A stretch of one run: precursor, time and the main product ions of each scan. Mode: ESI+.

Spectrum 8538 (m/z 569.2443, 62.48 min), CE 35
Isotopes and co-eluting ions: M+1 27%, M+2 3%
peak_mz | INTENSITY
551.2531 | 100.0
421.2209 | 23.6
403.2686 | 17.6
405.2935 | 14.2
475.3108 | 11.5
317.2337 | 8.1
275.1826 | 7.5
552.2713 | 7.2
273.1927 | 6.2
181.0665 | 5.6

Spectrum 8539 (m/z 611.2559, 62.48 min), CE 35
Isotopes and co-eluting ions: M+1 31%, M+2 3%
peak_mz | INTENSITY
535.2946 | 100.0
536.2670 | 53.3
593.2906 | 21.6
463.2089 | 20.1
567.4078 | 20.1
431.2360 | 16.3
301.1734 | 11.8
594.3675 | 10.6
568.4186 | 10.4
464.3527 | 9.9

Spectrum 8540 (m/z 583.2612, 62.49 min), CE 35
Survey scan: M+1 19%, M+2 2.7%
peak_mz | INTENSITY
565.4099 | 100.0
435.2316 | 46.5
417.4268 | 26.9
564.3984 | 17.3
405.3746 | 16.9
475.3768 | 13.7
317.3618 | 10.8
195.1142 | 8.3
527.5682 | 7.4
547.2068 | 6.3

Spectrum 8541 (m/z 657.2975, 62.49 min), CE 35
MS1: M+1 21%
peak_mz | INTENSITY
639.4540 | 100.0
509.2444 | 77.7
421.4197 | 38.4
219.1143 | 27.3
403.3788 | 27.0
273.1896 | 21.0
201.0841 | 17.9
365.3519 | 17.5
420.8140 | 17.1
638.3127 | 15.5

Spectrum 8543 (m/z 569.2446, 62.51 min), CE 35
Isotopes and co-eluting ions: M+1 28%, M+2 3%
peak_mz | INTENSITY
551.2774 | 100.0
421.2585 | 27.0
403.2757 | 18.4
405.2904 | 14.1
475.2791 | 11.1
552.2342 | 10.4
317.2571 | 8.6
273.2137 | 6.8
275.2925 | 6.3
439.2609 | 6.3

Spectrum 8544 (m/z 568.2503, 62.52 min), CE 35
peak_mz | INTENSITY
491.2284 | 100.0
550.2888 | 94.2
549.3320 | 92.8
492.2779 | 29.9
420.2281 | 19.3
275.2039 | 13.0
402.2311 | 12.9
387.3204 | 12.5
437.2222 | 11.0
405.3746 | 10.5

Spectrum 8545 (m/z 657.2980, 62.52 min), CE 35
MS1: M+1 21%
peak_mz | INTENSITY
639.4056 | 100.0
509.2905 | 92.1
421.2466 | 47.6
638.7755 | 38.6
273.1986 | 28.1
365.2375 | 23.5
403.3240 | 23.4
219.1056 | 21.9
275.2322 | 21.7
201.0881 | 17.9

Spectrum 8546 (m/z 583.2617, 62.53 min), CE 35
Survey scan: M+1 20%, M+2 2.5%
peak_mz | INTENSITY
565.3760 | 100.0
435.3381 | 40.5
564.5637 | 32.7
417.2791 | 30.3
527.5337 | 24.6
405.3404 | 19.0
475.3165 | 17.7
507.0029 | 10.3
547.3116 | 10.3
455.2003 | 9.6

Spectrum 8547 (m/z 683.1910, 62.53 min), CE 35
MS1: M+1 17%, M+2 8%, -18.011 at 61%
peak_mz | INTENSITY
603.3110 | 100.0
535.3053 | 36.4
665.3422 | 31.6
664.4555 | 18.3
499.3332 | 14.6
673.5805 | 14.1
301.3393 | 13.2
639.9634 | 12.4
553.4225 | 11.9
518.2092 | 11.9

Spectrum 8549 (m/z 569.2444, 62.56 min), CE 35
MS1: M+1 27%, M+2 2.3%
peak_mz | INTENSITY
551.2473 | 100.0
421.2650 | 23.9
403.2582 | 17.7
552.2558 | 13.5
405.2706 | 12.7
475.2753 | 10.1
439.1331 | 7.2
275.1962 | 7.1
180.9463 | 6.6
317.2466 | 6.4

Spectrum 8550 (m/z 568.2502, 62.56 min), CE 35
peak_mz | INTENSITY
491.2519 | 100.0
549.3091 | 88.5
550.2816 | 80.6
492.3503 | 24.7
420.3093 | 13.7
387.2676 | 13.0
437.2369 | 9.6
463.3376 | 8.1
421.3804 | 7.6
402.2964 | 7.2

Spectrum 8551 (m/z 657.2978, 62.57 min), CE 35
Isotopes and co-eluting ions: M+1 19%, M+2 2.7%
peak_mz | INTENSITY
509.3837 | 100.0
639.4374 | 88.0
421.2836 | 28.9
638.7340 | 21.4
219.0596 | 19.1
273.1504 | 19.1
403.3492 | 14.4
527.2415 | 13.5
365.1952 | 12.4
581.4901 | 12.2

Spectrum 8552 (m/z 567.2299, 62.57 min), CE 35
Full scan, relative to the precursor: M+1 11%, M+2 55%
peak_mz | INTENSITY
491.4062 | 100.0
549.4440 | 83.5
490.7842 | 55.7
548.5316 | 19.5
463.3231 | 15.0
387.3469 | 13.6
437.2748 | 12.7
505.3008 | 7.3
419.4301 | 7.0
272.0893 | 6.1

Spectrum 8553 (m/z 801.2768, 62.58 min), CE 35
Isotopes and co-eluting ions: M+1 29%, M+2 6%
peak_mz | INTENSITY
671.3178 | 100.0
653.3632 | 32.5
670.4131 | 23.2
595.2288 | 15.6
783.4222 | 14.9
577.2499 | 12.4
725.3540 | 9.4
652.3576 | 5.8
567.2571 | 4.9
291.1236 | 4.3

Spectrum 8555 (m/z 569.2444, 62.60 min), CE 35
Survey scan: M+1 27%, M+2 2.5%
peak_mz | INTENSITY
551.3049 | 100.0
421.2920 | 33.2
550.4650 | 28.9
403.2952 | 26.8
405.2416 | 21.4
475.2690 | 18.5
317.1973 | 13.0
275.1141 | 11.8
273.1242 | 10.6
180.9827 | 8.6

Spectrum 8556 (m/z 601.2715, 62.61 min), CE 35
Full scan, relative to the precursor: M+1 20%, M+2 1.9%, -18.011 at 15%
peak_mz | INTENSITY
471.4088 | 100.0
453.3945 | 19.2
470.7498 | 19.0
551.2695 | 16.3
569.3517 | 15.6
583.3029 | 13.9
367.2529 | 12.9
525.3165 | 9.5
323.2859 | 8.5
439.3970 | 7.7

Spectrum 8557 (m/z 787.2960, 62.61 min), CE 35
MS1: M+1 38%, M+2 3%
peak_mz | INTENSITY
658.3923 | 100.0
659.4251 | 60.0
657.5501 | 26.5
329.1618 | 12.1
330.2099 | 11.0
640.3823 | 7.8
588.2806 | 7.7
770.4243 | 6.9
458.3322 | 6.3
587.2870 | 5.7

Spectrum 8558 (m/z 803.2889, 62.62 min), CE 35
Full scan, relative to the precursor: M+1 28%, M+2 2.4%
peak_mz | INTENSITY
655.3729 | 100.0
673.3594 | 97.6
672.3928 | 66.6
654.2725 | 32.6
579.2741 | 24.7
727.3307 | 17.0
785.3804 | 16.2
784.3907 | 13.5
671.4522 | 12.7
726.2955 | 10.4

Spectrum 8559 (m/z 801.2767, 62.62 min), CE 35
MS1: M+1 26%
peak_mz | INTENSITY
671.3112 | 100.0
653.2997 | 31.2
670.4318 | 30.7
783.5043 | 18.1
725.3198 | 13.5
595.3386 | 12.4
577.3170 | 10.4
782.4577 | 6.2
594.7125 | 5.5
652.2557 | 4.9

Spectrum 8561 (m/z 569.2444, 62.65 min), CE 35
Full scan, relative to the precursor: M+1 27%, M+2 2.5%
peak_mz | INTENSITY
551.3155 | 100.0
421.1927 | 33.3
403.3229 | 24.3
550.3406 | 19.4
405.3572 | 19.0
475.3998 | 14.4
275.1495 | 12.0
317.2690 | 11.2
273.1930 | 9.7
492.2856 | 8.2

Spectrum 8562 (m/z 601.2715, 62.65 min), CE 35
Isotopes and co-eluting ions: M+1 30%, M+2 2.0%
peak_mz | INTENSITY
471.2556 | 100.0
470.5164 | 11.6
367.2143 | 10.8
551.4473 | 10.6
453.3505 | 10.3
583.2866 | 9.8
569.2321 | 8.7
323.1860 | 8.5
525.4637 | 7.9
439.3090 | 6.8

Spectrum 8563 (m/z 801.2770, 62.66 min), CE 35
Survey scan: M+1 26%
peak_mz | INTENSITY
671.2828 | 100.0
653.3677 | 28.6
783.4200 | 20.6
670.2274 | 16.5
595.2922 | 10.8
725.3201 | 10.3
577.1530 | 9.2
652.4796 | 5.1
724.4235 | 5.0
782.3311 | 4.8

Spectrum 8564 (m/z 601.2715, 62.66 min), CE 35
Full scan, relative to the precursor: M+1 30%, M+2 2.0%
peak_mz | INTENSITY
471.2729 | 100.0
472.2825 | 68.6
552.3344 | 12.5
551.2901 | 12.2
583.2272 | 11.7
569.2848 | 10.4
367.2109 | 10.2
525.3294 | 8.2
453.3504 | 7.6
584.2859 | 7.5

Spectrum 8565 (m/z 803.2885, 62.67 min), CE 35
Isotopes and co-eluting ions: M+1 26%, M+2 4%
peak_mz | INTENSITY
673.2584 | 100.0
655.3374 | 98.1
672.2839 | 79.7
654.5496 | 49.7
785.4024 | 19.6
579.3282 | 19.5
784.3293 | 18.2
671.4002 | 16.2
597.2946 | 16.0
727.3366 | 14.4

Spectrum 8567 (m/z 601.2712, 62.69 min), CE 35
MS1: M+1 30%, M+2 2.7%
peak_mz | INTENSITY
471.3062 | 100.0
551.3111 | 15.8
470.5731 | 14.0
367.1824 | 12.5
439.2261 | 10.9
525.3248 | 10.5
569.2132 | 10.2
323.2748 | 10.0
583.2383 | 9.4
453.3302 | 9.4

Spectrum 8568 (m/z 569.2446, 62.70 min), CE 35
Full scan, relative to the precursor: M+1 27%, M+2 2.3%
peak_mz | INTENSITY
551.3785 | 100.0
421.2773 | 31.2
550.5024 | 28.7
403.2878 | 23.1
405.3350 | 15.8
475.4128 | 14.7
317.3504 | 11.5
275.1854 | 10.9
273.1627 | 8.6
493.3474 | 7.0

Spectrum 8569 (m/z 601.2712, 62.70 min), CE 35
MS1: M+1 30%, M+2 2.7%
peak_mz | INTENSITY
471.3076 | 100.0
472.2696 | 53.1
551.2798 | 13.0
583.2972 | 10.7
552.3548 | 10.6
367.2131 | 9.7
569.2690 | 8.4
439.2477 | 7.3
525.2582 | 7.3
570.3060 | 6.7

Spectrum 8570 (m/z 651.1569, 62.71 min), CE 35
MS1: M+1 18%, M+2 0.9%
peak_mz | INTENSITY
271.0701 | 100.0
519.1387 | 66.2
565.1565 | 6.1
433.1445 | 4.1

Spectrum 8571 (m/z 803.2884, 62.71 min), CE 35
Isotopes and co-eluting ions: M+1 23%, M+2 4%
peak_mz | INTENSITY
673.2711 | 100.0
655.3545 | 95.2
672.3439 | 59.1
654.5438 | 33.3
784.4704 | 23.5
785.4368 | 22.6
579.2812 | 16.1
727.2932 | 14.5
597.2932 | 13.2
671.4503 | 13.1

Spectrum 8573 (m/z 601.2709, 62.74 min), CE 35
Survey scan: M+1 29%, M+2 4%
peak_mz | INTENSITY
471.2436 | 100.0
472.2515 | 19.4
551.2684 | 14.7
583.2432 | 10.2
367.2223 | 9.5
569.2137 | 9.3
525.3477 | 8.4
439.2392 | 7.3
453.3106 | 7.0
323.2731 | 6.7

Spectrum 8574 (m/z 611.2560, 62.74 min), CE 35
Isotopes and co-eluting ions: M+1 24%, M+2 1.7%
peak_mz | INTENSITY
463.2693 | 100.0
535.3128 | 81.4
567.4228 | 17.6
481.2254 | 17.2
593.3326 | 16.6
403.3695 | 11.8
301.1661 | 9.2
431.3334 | 8.4
359.3047 | 6.2
575.3865 | 6.1

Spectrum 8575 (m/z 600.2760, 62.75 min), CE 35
peak_mz | INTENSITY
470.1804 | 100.0
471.3445 | 39.5
550.2707 | 21.4
568.3031 | 21.4
582.2644 | 14.8
323.2039 | 10.5
438.2592 | 9.4
367.2589 | 9.4
452.2237 | 9.2
524.3148 | 8.6

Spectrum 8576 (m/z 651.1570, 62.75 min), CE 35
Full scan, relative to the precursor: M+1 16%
peak_mz | INTENSITY
271.0857 | 100.0
519.1669 | 74.5
433.2559 | 6.5
565.1731 | 5.8

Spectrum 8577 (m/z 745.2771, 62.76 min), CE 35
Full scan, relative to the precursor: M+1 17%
peak_mz | INTENSITY
727.3393 | 100.0
726.4789 | 19.9
615.3514 | 19.6
597.3185 | 14.6
614.4075 | 4.1

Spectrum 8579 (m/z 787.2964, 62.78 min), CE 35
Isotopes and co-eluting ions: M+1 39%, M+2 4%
peak_mz | INTENSITY
657.3530 | 100.0
658.3198 | 17.6
639.3359 | 16.3
329.2425 | 7.8
581.2821 | 7.6
457.2817 | 4.9
587.2965 | 4.0
640.3710 | 3.9
711.2767 | 3.8
511.3920 | 3.5

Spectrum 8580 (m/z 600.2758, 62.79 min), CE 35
peak_mz | INTENSITY
470.2656 | 100.0
471.2462 | 40.5
568.2916 | 27.6
550.3961 | 16.8
567.2277 | 13.8
582.3342 | 13.7
438.3253 | 12.5
323.1451 | 11.8
452.3197 | 9.7
524.3889 | 9.2

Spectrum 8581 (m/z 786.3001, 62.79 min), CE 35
peak_mz | INTENSITY
656.2544 | 100.0
657.3457 | 22.0
638.3526 | 14.4
580.3001 | 6.3
639.2903 | 5.6
329.2792 | 5.6
768.3737 | 4.2
581.2800 | 4.0
457.2972 | 3.7
328.2231 | 3.6

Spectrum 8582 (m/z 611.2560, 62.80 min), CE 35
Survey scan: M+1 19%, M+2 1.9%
peak_mz | INTENSITY
463.4166 | 100.0
535.2943 | 67.8
462.7499 | 18.8
593.2761 | 16.1
481.2997 | 14.3
567.3215 | 12.9
403.3228 | 10.0
301.1204 | 9.3
311.1589 | 7.5
551.3987 | 6.2

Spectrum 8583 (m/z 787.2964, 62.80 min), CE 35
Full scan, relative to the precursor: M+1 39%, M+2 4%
peak_mz | INTENSITY
658.3814 | 100.0
659.3606 | 38.0
657.5477 | 30.5
640.3737 | 17.3
582.3745 | 7.8
329.2044 | 6.6
641.3460 | 6.0
588.3071 | 5.3
330.2246 | 5.3
639.5181 | 5.2

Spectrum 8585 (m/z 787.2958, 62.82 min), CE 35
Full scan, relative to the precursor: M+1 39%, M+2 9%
peak_mz | INTENSITY
657.3637 | 100.0
656.5349 | 30.5
639.3885 | 17.9
581.3558 | 9.2
329.2963 | 9.0
638.5565 | 5.8
457.2521 | 5.6
711.3500 | 3.8
587.3349 | 3.7
511.4129 | 3.5

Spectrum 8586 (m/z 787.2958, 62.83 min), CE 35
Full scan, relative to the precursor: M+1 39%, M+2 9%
peak_mz | INTENSITY
657.3311 | 100.0
639.3874 | 17.2
658.3009 | 9.4
581.3298 | 8.1
329.2524 | 7.9
457.2997 | 4.7
587.3401 | 3.7
711.2956 | 3.6
511.3549 | 3.1
563.3192 | 3.1

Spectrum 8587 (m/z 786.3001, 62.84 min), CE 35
peak_mz | INTENSITY
656.2650 | 100.0
657.3048 | 22.5
638.4053 | 14.5
580.2785 | 6.5
329.3194 | 5.8
637.7678 | 4.5
639.3959 | 4.0
581.3399 | 3.8
710.2736 | 3.6
328.2621 | 3.5

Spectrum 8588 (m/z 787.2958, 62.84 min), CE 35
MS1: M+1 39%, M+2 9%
peak_mz | INTENSITY
658.3989 | 100.0
659.3522 | 32.9
657.5220 | 28.9
640.3644 | 20.6
582.3028 | 8.8
329.1968 | 6.8
641.3335 | 6.1
330.2556 | 4.4
712.3726 | 4.4
588.3654 | 3.9

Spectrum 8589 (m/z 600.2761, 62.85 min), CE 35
peak_mz | INTENSITY
470.1727 | 100.0
568.2164 | 38.7
471.2363 | 36.9
550.2571 | 23.2
438.2225 | 14.8
582.4352 | 13.1
323.3036 | 9.2
567.1129 | 9.2
452.4052 | 8.2
367.2415 | 8.1

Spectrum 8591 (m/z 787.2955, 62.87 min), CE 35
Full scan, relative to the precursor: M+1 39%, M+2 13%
peak_mz | INTENSITY
657.3497 | 100.0
656.5901 | 34.7
639.3636 | 19.7
581.3033 | 10.1
329.3303 | 9.9
457.3155 | 5.6
563.3853 | 4.7
638.3451 | 4.4
511.3173 | 4.1
587.2940 | 3.4

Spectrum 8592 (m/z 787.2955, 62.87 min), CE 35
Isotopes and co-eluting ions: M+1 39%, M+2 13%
peak_mz | INTENSITY
657.3195 | 100.0
639.3979 | 18.0
658.3332 | 9.7
581.3568 | 8.2
329.2820 | 8.0
457.3038 | 4.6
587.3076 | 4.1
711.3234 | 3.6
563.3286 | 3.0

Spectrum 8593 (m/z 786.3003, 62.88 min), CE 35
peak_mz | INTENSITY
656.2617 | 100.0
657.3622 | 22.3
638.3875 | 15.7
580.2297 | 6.5
329.2128 | 5.0
639.3331 | 4.5
581.3463 | 4.1
328.2144 | 4.0
710.3506 | 3.4
768.3956 | 3.0

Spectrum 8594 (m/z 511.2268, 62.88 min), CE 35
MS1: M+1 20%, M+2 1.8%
peak_mz | INTENSITY
493.2913 | 100.0
405.3522 | 23.7
275.2014 | 20.7
219.1007 | 20.0
363.2936 | 9.6
241.1619 | 9.0
465.3354 | 8.7
293.2526 | 8.4
447.3063 | 5.7
475.3490 | 4.2

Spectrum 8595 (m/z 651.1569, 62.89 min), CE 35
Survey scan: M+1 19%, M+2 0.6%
peak_mz | INTENSITY
271.0671 | 100.0
519.1468 | 69.6
565.1296 | 8.6
433.1200 | 5.4
475.0363 | 3.8
633.2223 | 3.6

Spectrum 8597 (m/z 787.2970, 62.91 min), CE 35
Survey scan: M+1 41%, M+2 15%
peak_mz | INTENSITY
657.3740 | 100.0
656.5177 | 29.4
639.3948 | 19.7
581.2990 | 8.1
329.2623 | 8.0
457.3831 | 5.2
638.3851 | 4.1
563.4335 | 3.8
711.3347 | 3.7
769.4105 | 3.6

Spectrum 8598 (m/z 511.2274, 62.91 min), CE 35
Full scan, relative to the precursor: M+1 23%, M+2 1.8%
peak_mz | INTENSITY
493.2596 | 100.0
275.2521 | 23.6
405.3635 | 21.9
219.0601 | 21.4
241.2279 | 11.8
465.2617 | 9.4
363.2986 | 8.4
293.1597 | 8.3
447.2249 | 5.1
449.3131 | 4.3

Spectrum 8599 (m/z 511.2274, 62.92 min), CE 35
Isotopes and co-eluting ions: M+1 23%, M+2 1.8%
peak_mz | INTENSITY
494.2833 | 100.0
493.3356 | 25.6
219.0072 | 22.3
406.3043 | 21.9
276.2458 | 14.9
275.2132 | 12.1
466.2835 | 9.2
242.2252 | 7.0
405.2487 | 6.4
220.1669 | 6.3

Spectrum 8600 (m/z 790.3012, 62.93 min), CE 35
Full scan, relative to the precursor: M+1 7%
peak_mz | INTENSITY
659.3211 | 100.0
660.4058 | 24.3
658.5544 | 20.0
641.3842 | 17.9
583.2997 | 9.7
640.5182 | 4.8
657.3578 | 4.7
331.2827 | 4.6
642.3317 | 4.6
459.3024 | 4.2

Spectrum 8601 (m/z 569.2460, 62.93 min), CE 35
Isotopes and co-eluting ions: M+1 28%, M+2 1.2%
peak_mz | INTENSITY
551.2994 | 100.0
421.2899 | 30.2
552.3273 | 21.6
403.2659 | 14.9
293.1850 | 14.1
405.2955 | 11.0
475.3127 | 10.3
439.3448 | 10.0
389.3658 | 9.5
275.1992 | 7.6

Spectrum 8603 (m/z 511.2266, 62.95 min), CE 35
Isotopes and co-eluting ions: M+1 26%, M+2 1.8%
peak_mz | INTENSITY
493.2536 | 100.0
405.3071 | 23.3
275.1618 | 21.2
219.0164 | 21.0
465.2347 | 10.2
241.1603 | 10.1
363.2811 | 9.2
293.2104 | 8.1
475.3644 | 5.1
447.3060 | 5.0

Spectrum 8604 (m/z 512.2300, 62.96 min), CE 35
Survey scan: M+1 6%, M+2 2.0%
peak_mz | INTENSITY
494.3859 | 100.0
493.4021 | 40.6
406.2497 | 25.1
219.0460 | 21.8
276.2451 | 15.9
405.3170 | 12.7
275.1540 | 10.9
364.3341 | 9.9
466.3792 | 9.1
220.1169 | 8.5

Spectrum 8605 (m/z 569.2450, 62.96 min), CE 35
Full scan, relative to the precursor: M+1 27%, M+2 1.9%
peak_mz | INTENSITY
551.2797 | 100.0
421.2244 | 29.5
552.3263 | 25.8
293.1911 | 20.7
439.2101 | 14.3
403.2259 | 14.1
405.2827 | 12.3
475.2626 | 8.9
389.2100 | 8.3
317.2422 | 7.8

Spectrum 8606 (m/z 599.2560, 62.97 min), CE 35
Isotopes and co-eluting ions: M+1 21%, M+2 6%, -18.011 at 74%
peak_mz | INTENSITY
567.2079 | 100.0
469.2604 | 19.0
437.1866 | 7.0
581.2112 | 6.9
523.3797 | 3.3

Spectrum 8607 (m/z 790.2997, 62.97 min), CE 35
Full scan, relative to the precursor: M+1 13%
peak_mz | INTENSITY
659.3785 | 100.0
660.3309 | 28.4
658.6194 | 22.4
641.3354 | 19.6
583.2857 | 9.6
642.4118 | 6.2
657.4536 | 5.3
640.6251 | 4.9
329.2150 | 4.5
459.3577 | 4.5

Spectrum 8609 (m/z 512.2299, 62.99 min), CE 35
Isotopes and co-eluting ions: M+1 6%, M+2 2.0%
peak_mz | INTENSITY
494.2645 | 100.0
493.2970 | 68.7
219.1201 | 24.2
406.3464 | 21.8
275.1890 | 20.7
405.2064 | 18.6
276.2061 | 12.3
241.2225 | 11.0
293.1559 | 10.3
466.3665 | 8.4

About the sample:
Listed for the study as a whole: Petroselinum crispum, blank sample
MS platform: LTQ-FT (Thermo Fisher Scientific)
Sample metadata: treatment: cultivation shelf grown, 15N labeled; organism: Petroselinum crispum; tissue: root
Data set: LC-MS analysis of parsley
